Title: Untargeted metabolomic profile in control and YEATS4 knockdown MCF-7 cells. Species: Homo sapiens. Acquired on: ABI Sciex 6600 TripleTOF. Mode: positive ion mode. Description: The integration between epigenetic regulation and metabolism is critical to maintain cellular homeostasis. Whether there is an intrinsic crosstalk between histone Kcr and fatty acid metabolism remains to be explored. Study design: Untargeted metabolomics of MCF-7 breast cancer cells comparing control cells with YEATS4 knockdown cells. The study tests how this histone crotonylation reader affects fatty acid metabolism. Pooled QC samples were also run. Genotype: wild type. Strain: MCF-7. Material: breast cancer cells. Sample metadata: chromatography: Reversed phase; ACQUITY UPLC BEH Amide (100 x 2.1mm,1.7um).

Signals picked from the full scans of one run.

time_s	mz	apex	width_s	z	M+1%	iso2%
383	437.205	3.7e3	3	-	-	-
383	222.900	3.2e3	15	-	-	-
383	476.266	2.5e3	3	1	26	-
383	475.161	2.3e3	3	-	-	-
383	98.074	1.9e3	13	-	-	-
383	169.139	1.6e3	23	-	-	-
383	264.072	1.6e3	3	-	-	-
384	272.181	7.0e3	5	1	13	-
384	220.902	3.0e3	17	-	-	-
384	144.070	2.9e3	3	-	-	-
384	304.200	2.2e3	3	-	-	-
384	235.921	2.1e3	16	-	-	-
384	389.228	1.8e3	3	-	-	-
384	387.215	1.4e3	3	-	-	-
384	443.232	1.2e3	4	-	-	-
385	275.063	3.6e3	3	-	-	-
385	172.077	2.0e3	3	-	-	-
385	951.533	2.0e3	4	-	-	-
385	951.132	2.0e3	4	-	-	-
385	951.333	1.9e3	4	-	-	-
385	429.213	1.4e3	4	-	-	-
386	252.118	6.3e3	4	-	-	-
386	233.923	2.6e3	17	-	-	-
386	378.192	1.4e3	4	-	-	-
386	347.206	3.5e3	4	1	18	-
386	682.117	1.3e3	3	-	-	-
387	280.103	9.9e3	23	-	-	-
387	198.092	8.2e3	17	1	9	-
387	260.182	7.2e3	7	-	-	-
387	431.133	5.5e3	4	-	-	-
387	201.205	3.3e3	4	-	-	-
387	348.083	2.2e3	9	-	-	-
387	931.489	1.8e3	4	1	43	-
387	105.956	1.6e3	18	-	-	-
388	219.105	4.1e3	3	1	13	-
388	217.115	2.7e3	32	-	-	-
388	152.075	1.7e3	27	-	-	-
388	545.351	1.6e3	11	-	-	-
388	355.948	1.4e3	18	-	-	-
388	123.059	6.2e3	27	-	-	-
